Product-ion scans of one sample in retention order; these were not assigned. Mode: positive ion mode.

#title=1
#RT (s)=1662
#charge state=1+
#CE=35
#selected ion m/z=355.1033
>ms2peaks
moz=193.0691 int=100.0
moz=203.0688 int=1.2

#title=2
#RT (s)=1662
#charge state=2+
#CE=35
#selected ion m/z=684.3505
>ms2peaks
moz=352.1268 int=1.6
moz=388.4297 int=1.3
moz=421.1924 int=1.6
moz=430.5265 int=3.4
moz=431.1858 int=21.6
moz=442.0389 int=1.4
moz=457.0291 int=1.1
moz=490.3354 int=8.5
moz=490.9534 int=10.1
moz=518.0659 int=100.0
moz=518.6680 int=3.6
moz=521.1556 int=3.0
moz=522.2706 int=5.3
moz=537.3255 int=1.7
moz=539.3376 int=2.1
moz=550.9062 int=3.4
moz=554.3057 int=2.4
moz=575.4268 int=1.8
moz=594.4391 int=1.5
moz=623.2571 int=2.4
moz=654.1858 int=1.3
moz=666.3640 int=2.5
moz=667.2480 int=2.7
moz=703.3082 int=16.2
moz=761.0900 int=3.4
moz=762.5734 int=4.9
moz=789.3954 int=1.6
moz=822.6276 int=3.0

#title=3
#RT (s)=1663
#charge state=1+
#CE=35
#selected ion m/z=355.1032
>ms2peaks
moz=193.0567 int=100.0
moz=203.1132 int=1.9

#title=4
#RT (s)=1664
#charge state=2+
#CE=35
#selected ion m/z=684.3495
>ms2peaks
moz=333.9065 int=1.6
moz=352.2752 int=2.5
moz=428.7222 int=1.7
moz=431.0394 int=28.0
moz=488.8602 int=3.5
moz=490.5491 int=12.6
moz=518.1262 int=100.0
moz=519.2383 int=2.4
moz=520.8109 int=1.7
moz=521.8303 int=2.9
moz=550.4618 int=2.2
moz=551.2314 int=1.7
moz=587.2576 int=1.7
moz=591.6420 int=2.4
moz=594.2495 int=1.8
moz=611.3901 int=2.0
moz=625.8051 int=2.3
moz=636.2661 int=1.8
moz=654.4081 int=2.3
moz=655.1423 int=1.5
moz=661.1639 int=1.6
moz=666.3993 int=3.5
moz=703.2592 int=17.3
moz=749.0910 int=1.3
moz=762.4490 int=3.7
moz=763.1036 int=1.3
moz=822.5781 int=5.8
moz=882.0385 int=1.6

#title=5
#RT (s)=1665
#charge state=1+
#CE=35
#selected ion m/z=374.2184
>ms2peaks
moz=166.1905 int=8.5
moz=170.1013 int=8.0
moz=177.1167 int=9.9
moz=194.0961 int=33.4
moz=203.1728 int=7.4
moz=204.1526 int=7.7
moz=204.9617 int=7.5
moz=209.0302 int=6.8
moz=210.1360 int=11.7
moz=213.0861 int=9.6
moz=243.1593 int=7.5
moz=253.2514 int=7.1
moz=274.1073 int=16.7
moz=314.1586 int=10.7
moz=326.0609 int=9.0
moz=328.2891 int=14.6
moz=329.2241 int=7.2
moz=330.2127 int=30.2
moz=330.9684 int=7.3
moz=331.9831 int=13.3
moz=338.2931 int=21.7
moz=339.1653 int=7.7
moz=342.0953 int=14.9
moz=344.8594 int=11.2
moz=346.9989 int=18.0
moz=356.1998 int=100.0
moz=365.0023 int=25.4
moz=365.6971 int=8.3

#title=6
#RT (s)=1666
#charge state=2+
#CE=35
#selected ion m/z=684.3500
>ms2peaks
moz=210.2224 int=18.2
moz=257.1965 int=14.6
moz=272.2870 int=18.0
moz=330.9102 int=13.7
moz=343.0486 int=21.4
moz=348.2183 int=14.3
moz=355.4377 int=20.9
moz=391.2884 int=16.4
moz=402.4232 int=12.9
moz=431.0525 int=23.5
moz=456.6998 int=18.0
moz=488.7878 int=13.7
moz=490.8792 int=24.6
moz=517.9933 int=100.0
moz=518.7674 int=23.6
moz=521.0397 int=17.6
moz=522.1700 int=14.9
moz=523.0919 int=17.8
moz=532.4210 int=14.8
moz=539.1619 int=20.4
moz=550.7909 int=18.5
moz=597.3308 int=22.5
moz=598.4698 int=26.4
moz=624.3516 int=43.4
moz=625.1083 int=21.9
moz=666.1436 int=49.3
moz=667.0287 int=21.6
moz=703.3018 int=22.8

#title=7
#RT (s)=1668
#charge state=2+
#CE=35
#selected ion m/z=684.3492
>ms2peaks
moz=213.3924 int=5.9
moz=257.2785 int=6.5
moz=359.1697 int=5.9
moz=401.1371 int=6.6
moz=431.1904 int=6.3
moz=488.2342 int=8.5
moz=490.8148 int=9.9
moz=504.2998 int=17.2
moz=518.2376 int=100.0
moz=522.0610 int=32.0
moz=523.1483 int=5.8
moz=532.6154 int=9.6
moz=539.3923 int=11.5
moz=597.3670 int=7.4
moz=598.4104 int=40.9
moz=602.7347 int=7.6
moz=623.0926 int=6.7
moz=624.2471 int=25.2
moz=625.1526 int=5.7
moz=627.6489 int=5.4
moz=640.4937 int=9.2
moz=641.2455 int=9.8
moz=654.4073 int=12.0
moz=655.5917 int=8.9
moz=666.2474 int=24.0
moz=667.4913 int=5.7
moz=703.2464 int=8.6
moz=1123.6847 int=6.6

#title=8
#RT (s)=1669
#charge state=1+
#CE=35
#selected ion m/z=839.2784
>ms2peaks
moz=257.1611 int=8.0
moz=267.2001 int=3.1
moz=273.0755 int=12.8
moz=285.0388 int=5.0
moz=297.0506 int=3.7
moz=341.1929 int=5.1
moz=359.2373 int=7.1
moz=377.2233 int=4.3
moz=383.0518 int=3.1
moz=401.1541 int=8.8
moz=403.1744 int=6.8
moz=411.0169 int=4.7
moz=419.0471 int=27.6
moz=421.0784 int=29.9
moz=431.0258 int=3.2
moz=521.1147 int=3.3
moz=539.0497 int=13.9
moz=547.0352 int=16.8
moz=556.9966 int=17.2
moz=565.0734 int=9.1
moz=567.1808 int=10.1
moz=589.0889 int=4.7
moz=674.9667 int=3.8
moz=685.0502 int=11.6
moz=693.0136 int=100.0
moz=702.9844 int=10.1
moz=735.1162 int=6.2
moz=821.1791 int=6.1

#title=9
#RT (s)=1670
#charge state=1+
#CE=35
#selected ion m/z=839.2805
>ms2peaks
moz=257.1651 int=7.5
moz=267.0771 int=3.7
moz=273.1666 int=15.3
moz=275.0969 int=3.8
moz=285.1013 int=8.1
moz=297.0937 int=4.9
moz=341.1879 int=5.2
moz=359.2275 int=8.4
moz=377.1396 int=4.7
moz=395.1143 int=3.4
moz=401.0585 int=8.2
moz=403.0764 int=6.8
moz=411.0520 int=4.6
moz=418.9899 int=34.0
moz=421.1674 int=37.0
moz=431.0506 int=6.5
moz=539.1100 int=17.3
moz=547.0123 int=19.6
moz=557.0608 int=22.2
moz=565.0779 int=8.8
moz=567.0970 int=11.5
moz=589.1078 int=4.2
moz=685.0175 int=13.2
moz=693.0099 int=100.0
moz=703.0050 int=12.5
moz=734.9841 int=5.6
moz=820.5145 int=3.5
moz=821.2024 int=4.8

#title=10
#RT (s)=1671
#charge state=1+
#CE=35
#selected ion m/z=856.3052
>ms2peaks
moz=418.4661 int=9.3
moz=419.2683 int=7.9
moz=445.2466 int=9.2
moz=475.2153 int=15.6
moz=523.0324 int=7.4
moz=564.8700 int=6.5
moz=566.7430 int=9.6
moz=577.0735 int=7.2
moz=581.2697 int=14.0
moz=582.3117 int=6.9
moz=593.2189 int=17.8
moz=594.2411 int=7.2
moz=595.2518 int=6.7
moz=643.1496 int=6.5
moz=662.3576 int=7.3
moz=689.0051 int=10.5
moz=689.6256 int=9.9
moz=692.8036 int=26.9
moz=693.5233 int=17.1
moz=702.8943 int=11.6
moz=807.2834 int=10.3
moz=808.7735 int=20.5
moz=809.4724 int=13.9
moz=810.2208 int=18.9
moz=823.2880 int=7.3
moz=824.7772 int=6.9
moz=837.2240 int=43.6
moz=838.8522 int=100.0

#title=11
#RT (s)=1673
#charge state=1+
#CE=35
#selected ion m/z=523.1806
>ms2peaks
moz=355.0653 int=100.0
moz=356.0973 int=1.4

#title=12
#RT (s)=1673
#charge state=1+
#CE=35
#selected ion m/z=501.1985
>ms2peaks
moz=305.2280 int=1.1
moz=308.2016 int=1.6
moz=309.1191 int=1.5
moz=317.0649 int=100.0
moz=335.1806 int=1.7
moz=339.1671 int=4.3
moz=349.1373 int=2.5
moz=351.1539 int=1.1
moz=367.2812 int=1.1
moz=369.3039 int=1.6
moz=397.2473 int=1.7
moz=411.1847 int=1.1
moz=417.1207 int=4.1
moz=439.2129 int=1.8
moz=441.1711 int=1.9
moz=455.1588 int=11.0
moz=457.2116 int=2.0
moz=465.1538 int=1.1
moz=479.1884 int=1.2
moz=483.2178 int=15.3
moz=484.2519 int=1.4
moz=492.1974 int=2.3

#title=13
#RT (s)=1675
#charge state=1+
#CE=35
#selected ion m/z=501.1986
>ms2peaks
moz=229.0810 int=1.3
moz=291.2013 int=1.1
moz=308.0771 int=2.9
moz=309.0747 int=4.7
moz=315.1462 int=1.5
moz=317.0961 int=100.0
moz=321.2731 int=1.2
moz=324.9987 int=1.5
moz=327.1581 int=1.5
moz=331.1593 int=1.1
moz=335.2621 int=1.5
moz=339.1925 int=7.1
moz=349.0787 int=2.1
moz=366.9217 int=1.6
moz=369.1063 int=1.2
moz=397.3617 int=2.3
moz=408.2174 int=1.5
moz=411.2442 int=1.9
moz=417.1380 int=9.0
moz=439.2601 int=4.3
moz=441.2879 int=2.4
moz=455.2334 int=22.5
moz=457.2362 int=3.1
moz=465.1537 int=2.9
moz=473.0563 int=1.3
moz=483.1779 int=22.1
moz=484.2800 int=2.7
moz=492.1281 int=1.6

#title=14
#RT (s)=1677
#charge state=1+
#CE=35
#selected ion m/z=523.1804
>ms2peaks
moz=355.0771 int=100.0
moz=356.0901 int=1.3

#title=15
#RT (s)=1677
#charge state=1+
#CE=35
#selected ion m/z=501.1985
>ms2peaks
moz=193.2161 int=2.2
moz=207.1819 int=2.5
moz=215.0952 int=2.1
moz=308.0711 int=8.3
moz=309.1365 int=12.0
moz=315.1253 int=2.7
moz=317.0812 int=100.0
moz=321.2413 int=3.2
moz=327.0753 int=4.1
moz=332.0394 int=2.7
moz=335.1622 int=3.5
moz=339.1742 int=11.3
moz=349.0225 int=2.7
moz=367.0957 int=5.6
moz=379.1290 int=3.2
moz=381.1843 int=3.7
moz=397.3467 int=2.8
moz=411.0764 int=2.3
moz=413.1448 int=2.2
moz=417.2038 int=10.6
moz=427.2441 int=3.1
moz=439.3235 int=3.4
moz=455.1891 int=60.0
moz=457.1931 int=4.5
moz=465.1421 int=4.0
moz=471.1420 int=1.8
moz=483.1883 int=41.0
moz=492.3773 int=3.5

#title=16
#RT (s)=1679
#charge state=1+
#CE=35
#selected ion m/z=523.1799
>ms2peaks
moz=355.1032 int=100.0

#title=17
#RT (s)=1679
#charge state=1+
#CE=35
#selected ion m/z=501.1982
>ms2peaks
moz=206.9881 int=3.0
moz=215.1933 int=9.9
moz=217.0945 int=2.7
moz=308.1369 int=11.6
moz=309.1969 int=14.1
moz=315.1001 int=4.5
moz=317.1731 int=100.0
moz=319.0229 int=3.5
moz=321.1730 int=5.9
moz=333.3027 int=6.0
moz=339.1261 int=14.7
moz=349.1828 int=5.5
moz=367.1509 int=14.2
moz=369.1215 int=4.0
moz=379.0479 int=4.1
moz=381.1748 int=2.9
moz=397.3681 int=3.5
moz=411.1707 int=4.1
moz=412.7863 int=5.5
moz=417.1105 int=5.8
moz=425.2798 int=2.5
moz=439.2216 int=5.9
moz=441.1587 int=3.8
moz=455.1337 int=93.9
moz=457.2354 int=7.7
moz=465.2405 int=6.7
moz=483.2168 int=41.6
moz=492.0779 int=3.3

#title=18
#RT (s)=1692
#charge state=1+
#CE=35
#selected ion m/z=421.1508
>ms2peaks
moz=139.0852 int=2.4
moz=149.0449 int=2.3
moz=163.0371 int=5.7
moz=205.2106 int=4.1
moz=249.1246 int=6.8
moz=257.1421 int=9.4
moz=259.0749 int=4.1
moz=267.0830 int=40.9
moz=275.1551 int=22.4
moz=285.0427 int=100.0
moz=296.9397 int=2.5
moz=299.2214 int=15.1
moz=317.0840 int=8.9
moz=329.1327 int=3.2
moz=333.2369 int=7.6
moz=339.9973 int=4.8
moz=341.0317 int=15.6
moz=353.2286 int=5.3
moz=355.3510 int=4.1
moz=361.2049 int=2.5
moz=363.2518 int=2.2
moz=367.1790 int=8.1
moz=375.2719 int=2.3
moz=377.2291 int=3.2
moz=385.1344 int=27.4
moz=390.4723 int=2.2
moz=403.1340 int=71.9
moz=411.7202 int=3.2

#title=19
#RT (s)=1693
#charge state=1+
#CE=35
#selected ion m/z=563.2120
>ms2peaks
moz=185.0610 int=1.9
moz=201.0740 int=7.0
moz=202.0653 int=8.1
moz=203.0895 int=60.1
moz=204.1406 int=7.3
moz=205.1807 int=2.1
moz=351.1088 int=3.3
moz=353.1622 int=100.0
moz=354.2563 int=2.2
moz=355.2574 int=1.5
moz=365.1907 int=6.0
moz=366.3477 int=1.4
moz=367.1490 int=1.6
moz=369.1982 int=2.1
moz=379.2867 int=1.8
moz=381.1765 int=18.2
moz=383.1429 int=40.7
moz=401.1832 int=40.4
moz=402.1686 int=1.4
moz=440.9377 int=1.6
moz=443.2999 int=3.3
moz=503.3475 int=5.1
moz=517.2415 int=1.9
moz=533.0722 int=3.0
moz=533.9653 int=2.8
moz=545.2362 int=37.1
moz=546.3167 int=3.5
moz=548.0734 int=8.7

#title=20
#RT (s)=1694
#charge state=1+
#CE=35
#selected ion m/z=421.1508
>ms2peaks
moz=163.1247 int=7.5
moz=205.1306 int=3.1
moz=249.1634 int=7.3
moz=257.1382 int=9.6
moz=259.1309 int=5.0
moz=267.0962 int=35.6
moz=275.1273 int=28.0
moz=278.9836 int=2.5
moz=285.1421 int=100.0
moz=287.1095 int=3.0
moz=299.1188 int=13.2
moz=317.1277 int=6.9
moz=323.1898 int=2.2
moz=332.3767 int=3.9
moz=333.0998 int=3.1
moz=335.9579 int=2.0
moz=339.7297 int=1.9
moz=341.1230 int=11.8
moz=353.1274 int=7.6
moz=361.2694 int=3.6
moz=363.1663 int=3.7
moz=367.2603 int=7.7
moz=375.1712 int=4.4
moz=377.2198 int=8.1
moz=385.1245 int=29.3
moz=396.6722 int=3.8
moz=403.1728 int=68.6
moz=411.6756 int=6.2

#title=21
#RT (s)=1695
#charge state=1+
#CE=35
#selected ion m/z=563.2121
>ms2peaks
moz=185.0251 int=1.6
moz=201.0906 int=6.7
moz=202.1285 int=9.7
moz=203.0963 int=47.0
moz=204.0851 int=8.4
moz=205.0565 int=2.9
moz=351.2157 int=1.1
moz=353.1716 int=100.0
moz=354.2681 int=3.0
moz=355.1422 int=1.4
moz=365.1296 int=4.4
moz=369.2388 int=1.7
moz=379.3548 int=1.2
moz=381.2267 int=21.1
moz=383.0892 int=42.1
moz=384.0086 int=2.0
moz=385.1920 int=2.4
moz=401.1993 int=33.0
moz=402.2448 int=1.7
moz=457.3864 int=1.6
moz=503.1478 int=3.2
moz=515.1824 int=1.4
moz=517.0742 int=2.3
moz=533.1701 int=2.5
moz=534.1098 int=3.2
moz=545.1667 int=25.5
moz=546.2070 int=2.1
moz=548.2889 int=5.8

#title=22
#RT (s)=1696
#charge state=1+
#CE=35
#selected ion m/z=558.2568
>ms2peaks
moz=245.2739 int=13.6
moz=331.2310 int=13.7
moz=377.2933 int=12.5
moz=378.3500 int=14.1
moz=393.8928 int=16.6
moz=396.3829 int=23.0
moz=406.1312 int=13.9
moz=441.2912 int=11.8
moz=452.8210 int=22.0
moz=461.5628 int=32.5
moz=462.2297 int=59.1
moz=471.0950 int=46.9
moz=471.6982 int=70.9
moz=472.3729 int=12.0
moz=483.0773 int=12.4
moz=491.9711 int=11.9
moz=497.5911 int=20.8
moz=512.2044 int=18.2
moz=514.2359 int=21.4
moz=522.2061 int=16.3
moz=527.2808 int=35.7
moz=528.2439 int=11.9
moz=531.2905 int=15.4
moz=537.3777 int=72.6
moz=540.2672 int=100.0
moz=541.3091 int=19.9
moz=543.2152 int=26.8
moz=546.5999 int=17.6

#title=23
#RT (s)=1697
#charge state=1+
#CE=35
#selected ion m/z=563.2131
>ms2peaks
moz=185.2329 int=1.9
moz=201.0461 int=7.5
moz=202.0424 int=10.1
moz=203.0700 int=48.1
moz=204.1381 int=7.5
moz=205.1727 int=2.6
moz=277.2067 int=1.5
moz=351.1425 int=3.0
moz=353.1410 int=100.0
moz=354.1538 int=5.0
moz=365.1414 int=5.5
moz=369.3015 int=1.1
moz=381.1470 int=18.5
moz=383.1703 int=40.9
moz=384.2990 int=1.2
moz=397.1035 int=1.1
moz=401.1752 int=31.1
moz=402.1617 int=2.9
moz=473.1826 int=1.8
moz=503.2551 int=3.5
moz=517.2055 int=1.6
moz=531.3886 int=1.2
moz=533.6069 int=3.5
moz=545.2250 int=22.5
moz=546.2256 int=4.3
moz=548.2423 int=6.0
moz=554.1041 int=1.0

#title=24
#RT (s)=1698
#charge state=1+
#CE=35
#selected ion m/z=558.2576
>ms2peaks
moz=375.1385 int=19.8
moz=377.2209 int=17.6
moz=378.3027 int=15.8
moz=388.3741 int=16.6
moz=392.0920 int=15.5
moz=396.2372 int=16.9
moz=406.1242 int=17.0
moz=436.3759 int=22.4
moz=437.6664 int=14.0
moz=442.1636 int=17.2
moz=452.5135 int=30.4
moz=453.2144 int=20.9
moz=462.2311 int=84.7
moz=465.5441 int=27.5
moz=470.8658 int=57.0
moz=471.7430 int=43.9
moz=510.1309 int=14.7
moz=512.1360 int=38.6
moz=514.2396 int=35.5
moz=524.7403 int=15.5
moz=526.0551 int=16.1
moz=527.2087 int=15.4
moz=537.3382 int=49.3
moz=540.1854 int=100.0
moz=541.0918 int=24.4
moz=543.1870 int=52.1
moz=547.1174 int=31.2
moz=548.9337 int=20.4

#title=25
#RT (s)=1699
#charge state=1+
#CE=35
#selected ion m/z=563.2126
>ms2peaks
moz=185.1262 int=1.8
moz=201.0787 int=5.4
moz=202.1871 int=8.8
moz=203.0275 int=51.1
moz=204.0924 int=11.8
moz=205.1337 int=3.1
moz=351.1144 int=3.5
moz=353.1918 int=100.0
moz=354.0806 int=2.4
moz=355.2228 int=1.3
moz=365.1735 int=4.3
moz=369.1083 int=1.2
moz=381.1973 int=11.9
moz=383.2014 int=41.9
moz=384.1034 int=2.7
moz=385.1113 int=1.0
moz=401.1833 int=29.1
moz=402.2178 int=1.9
moz=457.5388 int=1.6
moz=482.2047 int=1.9
moz=503.2125 int=5.2
moz=517.1077 int=1.8
moz=533.5450 int=2.8
moz=545.2971 int=17.8
moz=546.3011 int=3.0
moz=548.1195 int=6.8

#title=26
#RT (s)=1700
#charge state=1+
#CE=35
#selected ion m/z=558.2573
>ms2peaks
moz=245.1860 int=12.9
moz=295.8632 int=7.8
moz=331.2966 int=14.6
moz=332.2731 int=14.5
moz=333.0554 int=7.4
moz=352.1682 int=9.9
moz=378.3741 int=11.2
moz=385.2827 int=17.0
moz=397.1284 int=8.7
moz=409.8864 int=17.8
moz=411.2534 int=9.0
moz=415.7512 int=9.1
moz=426.1055 int=9.3
moz=445.0264 int=7.4
moz=453.2467 int=15.0
moz=461.8682 int=39.2
moz=476.2756 int=14.3
moz=496.2311 int=15.7
moz=497.3896 int=8.5
moz=502.7894 int=26.0
moz=512.0255 int=21.6
moz=514.2484 int=42.5
moz=515.2319 int=8.4
moz=537.3618 int=100.0
moz=540.2319 int=87.0
moz=541.2115 int=14.4
moz=543.1666 int=30.4
moz=548.8826 int=20.1

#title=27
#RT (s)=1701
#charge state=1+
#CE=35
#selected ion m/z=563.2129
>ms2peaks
moz=201.0762 int=8.0
moz=202.0758 int=6.8
moz=203.0610 int=46.2
moz=204.1477 int=9.0
moz=205.0603 int=3.6
moz=353.1362 int=100.0
moz=354.1491 int=4.1
moz=362.9414 int=1.2
moz=365.2604 int=3.1
moz=369.1453 int=1.9
moz=379.2789 int=1.3
moz=381.1790 int=12.5
moz=383.1672 int=31.0
moz=383.9870 int=1.0
moz=385.2763 int=1.0
moz=387.1974 int=1.4
moz=401.1413 int=30.6
moz=409.3015 int=1.2
moz=473.2484 int=1.1
moz=482.1556 int=1.9
moz=503.1395 int=3.1
moz=517.2322 int=3.1
moz=533.3636 int=1.7
moz=534.6036 int=1.0
moz=545.1953 int=16.0
moz=546.3427 int=3.1
moz=548.0981 int=5.3
moz=553.8152 int=1.1

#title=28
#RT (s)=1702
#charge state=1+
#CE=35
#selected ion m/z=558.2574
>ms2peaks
moz=331.1865 int=19.0
moz=348.2782 int=22.7
moz=349.2341 int=17.2
moz=351.3526 int=20.6
moz=377.1781 int=15.1
moz=378.2307 int=24.5
moz=393.1992 int=15.5
moz=396.1387 int=68.2
moz=397.2392 int=16.8
moz=426.3016 int=19.9
moz=441.8582 int=17.1
moz=452.2675 int=18.7
moz=456.4573 int=40.8
moz=462.1806 int=67.7
moz=464.8967 int=16.2
moz=471.4819 int=63.4
moz=476.8319 int=37.1
moz=496.2907 int=26.9
moz=503.5399 int=21.6
moz=514.2798 int=44.7
moz=524.9593 int=18.9
moz=528.5374 int=25.2
moz=537.3914 int=90.7
moz=538.5992 int=21.7
moz=540.2759 int=100.0
moz=541.3566 int=45.1
moz=546.3864 int=29.8
moz=549.1567 int=28.9

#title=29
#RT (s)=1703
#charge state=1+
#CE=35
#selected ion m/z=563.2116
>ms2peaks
moz=201.1259 int=3.6
moz=202.1629 int=5.0
moz=203.0544 int=35.0
moz=204.2002 int=6.8
moz=205.1711 int=2.6
moz=353.1440 int=100.0
moz=354.3281 int=2.6
moz=381.1523 int=6.6
moz=383.2028 int=32.6
moz=385.2472 int=1.0
moz=401.1779 int=25.5
moz=402.2315 int=1.0
moz=487.3789 int=1.4
moz=503.2217 int=2.3
moz=517.2336 int=2.3
moz=533.5037 int=2.3
moz=534.4412 int=1.9
moz=544.2228 int=1.1
moz=545.3290 int=9.6
moz=546.3248 int=1.3
moz=548.2311 int=4.5

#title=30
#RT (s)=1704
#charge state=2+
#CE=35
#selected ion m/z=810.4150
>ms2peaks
moz=308.2714 int=2.8
moz=439.1837 int=1.7
moz=456.2466 int=1.8
moz=538.1949 int=2.0
moz=665.8555 int=8.5
moz=666.6068 int=6.2
moz=671.2077 int=1.6
moz=680.0308 int=48.9
moz=680.9623 int=5.6
moz=722.3578 int=7.6
moz=723.0577 int=6.4
moz=727.7112 int=5.1
moz=736.5544 int=100.0
moz=737.4445 int=7.7
moz=780.1613 int=1.7
moz=788.0715 int=16.3
moz=788.8952 int=2.6
moz=793.1395 int=6.7
moz=793.8869 int=3.4
moz=801.6164 int=3.6
moz=994.4827 int=4.6
moz=1065.5042 int=7.7
moz=1066.5132 int=3.5
moz=1164.5314 int=15.7
moz=1165.5443 int=9.6
moz=1166.5947 int=1.8
moz=1221.5986 int=7.6
moz=1222.6002 int=4.3

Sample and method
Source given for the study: Eucalyptus camaldulensis
Instrument: LTQ-FT (Thermo Fisher Scientific)
This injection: isolate: KDRI2022_SE32_EC0001; organism: Eucalyptus camaldulensis; tissue: leaf
Study: Eucalyptus camaldulensis leaf metabolite analysis
Accession: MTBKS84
